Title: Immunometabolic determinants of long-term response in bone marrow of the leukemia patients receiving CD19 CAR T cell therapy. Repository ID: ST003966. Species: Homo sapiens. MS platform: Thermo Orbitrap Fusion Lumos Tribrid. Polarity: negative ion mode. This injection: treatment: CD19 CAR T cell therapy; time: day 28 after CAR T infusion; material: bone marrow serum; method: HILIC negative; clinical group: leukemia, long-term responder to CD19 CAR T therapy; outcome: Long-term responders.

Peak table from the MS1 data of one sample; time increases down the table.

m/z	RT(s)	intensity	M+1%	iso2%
76.2557	440	4.2e5	-	-
319.0385	440	3.4e5	-	-
118.9696	440	3.1e5	-	-
139.2355	440	2.4e5	-	-
185.0433	440	2.3e5	-	-
117.2573	440	2.2e5	-	-
79.4494	440	2.0e5	-	-
171.0239	440	2.0e5	-	-
79.4507	440	1.9e5	-	-
455.0139	441	8.8e5	-	-
76.2571	441	5.1e5	-	-
141.2473	441	4.7e5	-	-
96.7584	441	4.0e5	-	-
499.0400	441	3.9e5	-	-
756.0415	441	2.9e5	-	-
70.3390	441	2.7e5	-	-
179.0607	441	2.4e5	-	-
619.0217	441	2.2e5	-	-
172.0311	441	2.1e5	-	-
401.0415	441	2.0e5	-	-
155.0327	442	5.2e5	-	-
534.0230	442	3.6e5	-	-
483.0446	442	1.5e5	-	-
237.0356	442	1.3e5	-	-
452.0203	442	8.2e5	-	-
370.0168	442	7.8e5	-	-
149.0455	442	5.8e5	-	-
79.9574	442	3.3e5	-	-
126.0031	442	2.3e5	-	-
343.0620	442	1.7e5	-	-
91.0287	442	1.2e5	-	-
261.0592	443	7.9e5	-	-
153.0170	443	5.1e5	-	-
403.0836	443	4.5e5	-	-
170.0072	443	2.1e5	-	-
201.0379	443	3.5e5	-	-
162.0490	443	2.3e5	-	-
130.0873	443	1.9e5	-	-
322.0837	443	1.6e5	-	-
87.0087	444	7.1e5	-	-
221.0666	444	1.9e5	-	-
293.0491	445	3.1e5	-	-
142.0261	445	1.3e5	-	-
116.0354	445	1.1e5	-	-
146.0457	446	1.0e5	-	-
357.1091	446	8.3e4	-	-
308.0988	447	3.7e5	16	-
374.0447	447	2.8e5	-	-
292.0415	447	2.3e5	-	-
456.0479	447	1.9e5	-	-
358.9949	447	1.3e5	-	-
538.0508	447	1.0e5	-	-
620.0542	447	6.6e4	-	-
90.0277	447	3.5e5	-	-
302.6608	447	1.3e5	37	-
129.0192	447	1.2e5	-	-
117.0557	447	1.1e5	-	-
223.0823	447	9.8e4	-	-
179.0382	448	5.9e5	-	-
294.0514	449	8.4e4	-	-
143.0261	449	8.4e5	8	-
391.0451	449	7.1e5	-	-
475.0578	449	3.7e5	-	-
453.0762	449	3.5e5	-	-
473.0482	449	3.4e5	21	-
555.0514	449	1.8e5	-	-
76.0483	449	1.7e5	-	-
637.0550	449	6.7e4	-	-
390.0388	450	1.6e5	-	-
260.0234	450	1.5e5	-	-
221.0044	450	1.0e5	-	-
472.0421	450	9.1e4	-	-
101.0244	451	6.0e5	-	-
119.0350	451	5.5e5	-	-
94.9805	451	2.2e5	-	-
180.0336	451	1.5e5	-	-
253.0930	451	7.9e4	-	-
633.0366	451	4.9e5	20	-
358.9950	451	1.2e5	-	-
335.0337	451	7.0e4	-	-
73.0296	452	6.1e5	-	-
143.9911	452	2.0e5	-	-
715.0398	452	1.8e5	26	-
276.9917	452	1.6e5	-	-
440.9982	452	9.8e4	-	-
225.0242	452	8.6e4	-	-
201.0380	452	7.4e4	-	-
373.0106	453	1.1e5	-	-
362.9820	453	7.3e4	-	-
512.0720	453	1.2e5	-	-
102.0560	454	1.1e6	5	-
194.9886	454	1.1e6	-	-
184.0591	454	8.1e5	6	-
179.0382	454	6.6e5	-	-
94.9806	454	2.5e5	-	-
348.0654	454	2.2e5	-	-
430.0686	454	2.0e5	-	-
196.0615	454	1.8e5	-	-
177.0405	454	1.8e5	-	-
235.1214	454	1.4e5	-	-
